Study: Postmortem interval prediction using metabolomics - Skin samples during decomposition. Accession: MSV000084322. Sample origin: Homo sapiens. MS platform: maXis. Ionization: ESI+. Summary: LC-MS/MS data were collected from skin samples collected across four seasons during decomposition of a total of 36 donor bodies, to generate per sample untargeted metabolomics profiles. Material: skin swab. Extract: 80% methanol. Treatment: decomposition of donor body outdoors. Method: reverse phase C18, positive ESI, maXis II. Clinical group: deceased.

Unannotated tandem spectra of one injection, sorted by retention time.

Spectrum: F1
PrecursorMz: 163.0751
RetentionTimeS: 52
mz_array: [105.036,140.979,157.196,163.073]
intensity_array: [316,51,25,999]

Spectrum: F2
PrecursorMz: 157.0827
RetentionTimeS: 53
mz_array: [85.024,111.048,111.104,125.003,146.035,157.082]
intensity_array: [52,124,52,42,19,999]

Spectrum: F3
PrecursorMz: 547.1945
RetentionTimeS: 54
mz_array: [157.089,207.108,233.078,234.074,261.117,301.067,337.102,338.103,339.040,339.105,340.111,351.187]
intensity_array: [17,12,119,10,13,14,999,245,11,11,13,11]

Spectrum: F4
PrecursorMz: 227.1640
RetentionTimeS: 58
mz_array: [95.056,105.033,127.109,149.044,149.064,149.129,163.061,186.958,191.140,196.143,204.961,207.015,209.128,209.153,211.000,211.090,212.985,227.167]
intensity_array: [191,109,140,230,982,146,166,163,146,129,126,126,244,438,157,999,115,314]

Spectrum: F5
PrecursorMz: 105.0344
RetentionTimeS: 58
mz_array: [105.006,105.033,105.070]
intensity_array: [131,999,122]

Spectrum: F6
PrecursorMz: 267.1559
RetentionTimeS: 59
mz_array: [101.090,105.037,115.007,163.037,167.137,189.046,210.112,249.150,265.145,265.229,265.257,267.159]
intensity_array: [87,64,107,71,58,59,20,96,74,84,56,999]

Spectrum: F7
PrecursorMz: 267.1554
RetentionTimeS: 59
mz_array: [105.029,107.043,160.984,169.997,189.044,199.051,232.947,237.040,249.138,250.161,251.202,267.158]
intensity_array: [85,93,87,87,77,18,54,47,144,60,106,999]

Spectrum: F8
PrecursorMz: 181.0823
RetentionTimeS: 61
mz_array: [85.102,97.993,99.048,115.004,135.120,158.969,159.970,163.137,177.982,181.085]
intensity_array: [155,122,122,102,176,188,222,98,55,999]

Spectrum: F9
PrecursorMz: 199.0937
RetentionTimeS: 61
mz_array: [88.893,149.111,154.088,158.971,174.969,181.092,181.131,183.058,194.945,197.002,199.092]
intensity_array: [67,158,67,178,148,163,96,198,126,79,999]

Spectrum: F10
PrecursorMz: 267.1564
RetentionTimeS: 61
mz_array: [123.118,170.009,181.140,197.011,205.044,207.064,211.108,216.962,223.023,227.010,249.149,265.143,267.156]
intensity_array: [74,48,71,83,110,68,66,69,75,86,77,78,999]

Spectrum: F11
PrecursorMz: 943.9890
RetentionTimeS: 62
mz_array: [157.066,217.033,248.044,354.947,365.127,368.951,382.958,387.072,418.983,439.148,566.838,657.969,677.055,698.769,757.868,901.903,901.962,943.999]
intensity_array: [113,129,85,73,161,110,106,78,115,90,76,140,76,83,138,96,101,999]

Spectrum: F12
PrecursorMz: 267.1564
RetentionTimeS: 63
mz_array: [157.089,163.071,179.000,223.198,243.059,244.028,249.197,250.157,265.228]
intensity_array: [999,224,835,596,865,925,656,492,850]

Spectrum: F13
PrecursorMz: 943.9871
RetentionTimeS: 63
mz_array: [199.010,225.067,337.103,450.889,480.470,566.119,573.980,590.994,597.954,914.964,941.044,943.985]
intensity_array: [55,34,203,50,89,51,69,45,69,28,97,999]

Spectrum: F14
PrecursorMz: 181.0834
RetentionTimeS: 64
mz_array: [103.075,105.019,105.035,125.059,160.997,163.110,163.137,166.062,173.041,175.993,177.966,181.081]
intensity_array: [102,91,115,104,74,122,104,130,61,117,135,999]

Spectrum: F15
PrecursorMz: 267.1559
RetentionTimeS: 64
mz_array: [139.113,197.048,198.972,206.089,245.018,267.158]
intensity_array: [121,117,132,115,77,999]

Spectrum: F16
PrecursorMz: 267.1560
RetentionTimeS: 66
mz_array: [135.119,184.994,185.097,189.120,233.069,235.066,235.176,249.220,267.158]
intensity_array: [133,111,131,72,22,70,111,66,999]

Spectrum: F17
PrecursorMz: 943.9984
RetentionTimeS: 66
mz_array: [179.071,256.952,317.970,333.107,418.844,442.478,480.506,537.956,553.184,565.970,581.277,594.276,626.848,691.076,703.250,741.407,926.971,943.995]
intensity_array: [179,114,112,141,83,134,105,83,78,161,112,92,112,85,83,150,60,999]

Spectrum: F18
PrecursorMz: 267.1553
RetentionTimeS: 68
mz_array: [123.086,167.110,182.020,205.182,231.145,235.129,251.234,267.156]
intensity_array: [92,186,129,189,57,180,140,999]

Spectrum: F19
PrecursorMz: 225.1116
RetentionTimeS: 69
mz_array: [157.082,161.908,207.097,207.142,208.955]
intensity_array: [862,512,624,999,200]

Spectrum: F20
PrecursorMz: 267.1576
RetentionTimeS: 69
mz_array: [121.052,123.082,165.133,176.984,210.155,245.046,250.195,263.002,265.161,265.251]
intensity_array: [580,716,543,370,703,493,765,617,753,999]

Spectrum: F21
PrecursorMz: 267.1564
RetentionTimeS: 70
mz_array: [105.073,108.092,178.997,195.013,207.142,243.986,244.026,251.096,265.143,267.160]
intensity_array: [173,176,138,135,141,108,103,300,41,999]

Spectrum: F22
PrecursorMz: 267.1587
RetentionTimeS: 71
mz_array: [83.017,139.057,161.079,197.007,199.089,204.046,208.118,242.037,245.048,247.079,249.186,263.074,263.897,265.145,265.238,267.156]
intensity_array: [204,112,220,155,147,204,144,139,120,199,185,128,41,163,112,999]

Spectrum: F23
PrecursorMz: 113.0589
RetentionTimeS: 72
mz_array: [85.070,113.060]
intensity_array: [148,999]

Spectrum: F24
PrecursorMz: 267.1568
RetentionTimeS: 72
mz_array: [135.124,207.099,209.125,246.054,248.093,249.134,263.063,267.157]
intensity_array: [158,162,172,186,289,255,38,999]

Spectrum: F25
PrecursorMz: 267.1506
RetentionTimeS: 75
mz_array: [106.040,130.936,163.104,197.007,207.033,209.120,215.034,227.013,249.109,250.095,260.976,261.011,262.110,265.140,265.260,267.154]
intensity_array: [112,110,151,99,119,92,103,83,115,112,56,103,115,59,146,999]

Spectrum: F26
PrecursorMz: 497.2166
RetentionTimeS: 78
mz_array: [157.094,183.097,184.104,219.074,233.068,251.072,259.840,261.107,261.150,272.031,285.077,337.038,337.101,337.223,338.102,339.110,365.145,373.162]
intensity_array: [46,97,38,46,39,48,32,155,32,37,43,55,999,35,282,100,66,35]

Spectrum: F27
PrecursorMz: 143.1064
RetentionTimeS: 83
mz_array: [85.067,97.102,98.099,107.085,115.115,125.070,125.096,126.098,143.109]
intensity_array: [74,124,57,81,55,53,549,39,999]

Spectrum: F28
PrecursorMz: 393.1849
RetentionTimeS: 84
mz_array: [125.089,149.022,167.024,183.076,183.096,184.103,201.039,233.030,233.074,234.022,234.052,234.080,263.095,282.103,291.004,337.074]
intensity_array: [43,37,40,35,77,47,38,103,999,27,23,162,33,45,39,18]

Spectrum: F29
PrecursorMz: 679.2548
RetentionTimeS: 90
mz_array: [105.035,304.878,316.129,331.048,335.172,336.992,337.102,338.112,339.111,365.013,365.135,366.094,366.140,367.131,367.152,397.039,456.035,639.066]
intensity_array: [15,14,20,15,18,13,417,87,26,21,999,129,197,25,28,15,15,13]

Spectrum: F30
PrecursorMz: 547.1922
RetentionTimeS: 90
mz_array: [164.076,233.079,234.087,235.072,283.005,336.945,337.105,338.109,339.118,340.119,407.041,513.171]
intensity_array: [11,124,26,11,15,12,999,216,25,13,15,10]

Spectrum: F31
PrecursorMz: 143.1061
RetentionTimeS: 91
mz_array: [107.081,113.965,125.099,143.109]
intensity_array: [54,244,211,999]

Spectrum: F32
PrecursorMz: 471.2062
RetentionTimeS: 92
mz_array: [169.054,182.025,183.109,219.106,233.032,233.076,234.059,259.074,259.101,261.033,261.103,262.121,337.086,337.110,338.114,347.209,373.206,430.187]
intensity_array: [113,106,149,96,94,547,152,106,96,78,999,161,145,305,117,124,110,154]

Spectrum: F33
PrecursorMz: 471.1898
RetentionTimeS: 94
mz_array: [131.123,160.995,214.988,228.910,233.028,233.082,234.079,261.111,262.116,263.122,283.016,311.249,315.050,337.042,337.108,338.085,365.144,440.019]
intensity_array: [70,94,120,56,82,251,45,999,78,58,78,102,61,86,69,80,62,104]

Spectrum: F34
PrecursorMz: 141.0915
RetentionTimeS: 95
mz_array: [90.954,95.085,97.064,123.083,131.977,141.093]
intensity_array: [192,218,120,376,184,999]

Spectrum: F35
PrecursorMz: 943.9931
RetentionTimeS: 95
mz_array: [162.962,286.078,296.806,337.094,365.145,453.948,454.934,477.923,486.804,519.914,572.244,628.951,657.960,664.359,716.752,732.983,902.010,943.998]
intensity_array: [241,176,143,161,179,146,176,198,183,135,154,135,117,117,132,113,143,999]

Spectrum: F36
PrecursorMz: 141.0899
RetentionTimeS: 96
mz_array: [81.066,97.066,113.090,116.963,123.043,123.082,125.096,131.974,141.088]
intensity_array: [90,895,447,216,155,144,159,195,999]

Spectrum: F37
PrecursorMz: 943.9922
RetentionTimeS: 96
mz_array: [105.032,150.973,250.883,263.862,267.122,285.039,337.054,443.359,445.104,460.828,532.005,569.027,632.073,657.991,713.884,831.860,927.458,943.998]
intensity_array: [122,67,55,60,73,75,45,68,85,48,58,60,53,60,60,85,50,999]

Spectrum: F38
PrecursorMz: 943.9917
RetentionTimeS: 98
mz_array: [228.906,318.946,382.986,475.064,489.881,510.921,520.970,657.975,764.031,782.739,797.055,943.997]
intensity_array: [78,55,27,32,47,53,46,51,69,41,41,999]

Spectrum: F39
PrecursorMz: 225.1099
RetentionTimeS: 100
mz_array: [142.982,143.061,149.103,151.064,153.088,165.070,181.052,197.995,209.114,213.037,225.106]
intensity_array: [133,144,103,130,209,141,114,195,255,138,999]

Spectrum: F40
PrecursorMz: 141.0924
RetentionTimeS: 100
mz_array: [95.080,97.063,108.963,113.094,114.086,114.101,123.078,131.962,141.091]
intensity_array: [183,263,187,761,143,267,263,296,999]

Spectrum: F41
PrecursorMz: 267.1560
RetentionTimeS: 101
mz_array: [123.079,146.079,151.074,197.010,224.974,244.056,245.000,246.001,249.155,250.214,265.119,267.157]
intensity_array: [55,102,95,110,95,45,134,55,55,122,73,999]

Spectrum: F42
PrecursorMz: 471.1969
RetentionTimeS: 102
mz_array: [199.030,233.080,240.902,252.096,261.014,261.106,262.089,262.117,263.087,264.140,276.055,311.251,337.090,338.109,339.215,348.146,453.111,457.116]
intensity_array: [52,284,44,66,96,999,66,148,66,58,51,35,113,78,87,45,34,43]

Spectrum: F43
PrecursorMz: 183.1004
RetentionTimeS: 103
mz_array: [97.970,113.063,131.953,159.971,165.092,167.105,177.934,183.099]
intensity_array: [58,46,57,259,21,44,19,999]

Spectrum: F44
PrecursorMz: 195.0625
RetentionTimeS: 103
mz_array: [135.069,167.038,172.978,182.112,195.062]
intensity_array: [114,73,90,87,999]

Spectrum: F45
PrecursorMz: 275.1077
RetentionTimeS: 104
mz_array: [95.071,99.081,160.987,186.076,187.041,258.109,260.191,265.006,270.100,275.105]
intensity_array: [173,165,197,181,165,142,87,256,189,999]

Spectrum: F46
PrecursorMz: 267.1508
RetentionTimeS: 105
mz_array: [139.006,161.127,217.124,237.050,249.037,249.133,250.101,251.212,265.137]
intensity_array: [734,562,999,827,577,281,874,781,500]

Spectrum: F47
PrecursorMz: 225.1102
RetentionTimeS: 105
mz_array: [107.083,123.002,131.084,179.005,191.110,209.146,225.107]
intensity_array: [175,28,69,186,101,94,999]

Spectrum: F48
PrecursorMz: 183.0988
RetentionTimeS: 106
mz_array: [95.013,137.042,159.953,165.078,167.083,167.104]
intensity_array: [887,713,539,999,634,602]

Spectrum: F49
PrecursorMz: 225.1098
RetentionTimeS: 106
mz_array: [105.035,109.103,119.089,167.108,180.041,182.121,207.142,209.119,225.108]
intensity_array: [116,109,105,136,123,58,112,96,999]

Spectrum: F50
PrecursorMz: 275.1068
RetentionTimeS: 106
mz_array: [111.083,199.090,203.036,217.066,239.208,260.224,273.077,273.165,275.107]
intensity_array: [115,223,95,108,220,177,233,141,999]

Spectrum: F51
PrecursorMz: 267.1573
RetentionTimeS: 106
mz_array: [183.106,207.133,209.059,221.089,233.194,235.135,248.133,249.178,263.082,265.137,267.158]
intensity_array: [239,51,209,213,162,198,143,187,184,136,999]

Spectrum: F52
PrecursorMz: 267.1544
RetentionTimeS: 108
mz_array: [123.116,149.135,189.062,197.009,207.047,217.276,265.143,267.158]
intensity_array: [101,77,60,45,48,116,65,999]

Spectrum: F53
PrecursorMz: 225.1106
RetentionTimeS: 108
mz_array: [137.092,138.057,147.120,189.126,207.087,209.098,209.140,217.074,219.035,223.097,225.110]
intensity_array: [131,96,44,76,57,62,104,76,72,62,999]

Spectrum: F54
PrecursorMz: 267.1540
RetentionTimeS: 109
mz_array: [90.056,95.090,245.015,249.141,263.071,267.153]
intensity_array: [142,81,70,61,77,999]

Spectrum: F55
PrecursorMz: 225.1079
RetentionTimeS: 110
mz_array: [79.054,99.044,105.037,124.068,127.109,151.082,155.068,169.086,181.038,203.025,207.096,209.160,225.112]
intensity_array: [90,69,65,70,78,70,59,56,78,20,106,50,999]

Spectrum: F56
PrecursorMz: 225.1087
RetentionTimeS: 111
mz_array: [105.034,151.114,159.942,182.993,207.123,209.114,209.155,212.060,213.966,225.109]
intensity_array: [90,93,61,99,135,76,88,120,97,999]

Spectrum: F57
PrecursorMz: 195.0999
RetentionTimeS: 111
mz_array: [91.058,195.096]
intensity_array: [117,999]

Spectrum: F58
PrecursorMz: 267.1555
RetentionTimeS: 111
mz_array: [99.045,105.029,139.049,147.051,161.093,185.012,187.020,188.100,192.074,199.029,226.028,226.997,228.937,233.046,249.137,253.033,257.042,267.153]
intensity_array: [146,93,136,87,83,100,114,118,93,26,79,124,81,79,106,49,87,999]

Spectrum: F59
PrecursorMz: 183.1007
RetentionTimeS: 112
mz_array: [97.958,101.061,123.064,125.066,137.097,139.047,139.072,141.938,141.962,155.073,159.970,165.025,165.055,165.082,165.106,167.065,177.920,183.098]
intensity_array: [65,73,73,94,71,66,59,51,154,55,165,56,80,165,75,76,53,999]

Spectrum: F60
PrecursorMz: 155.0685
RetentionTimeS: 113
mz_array: [95.051,105.032,109.100,137.072]
intensity_array: [222,617,875,999]
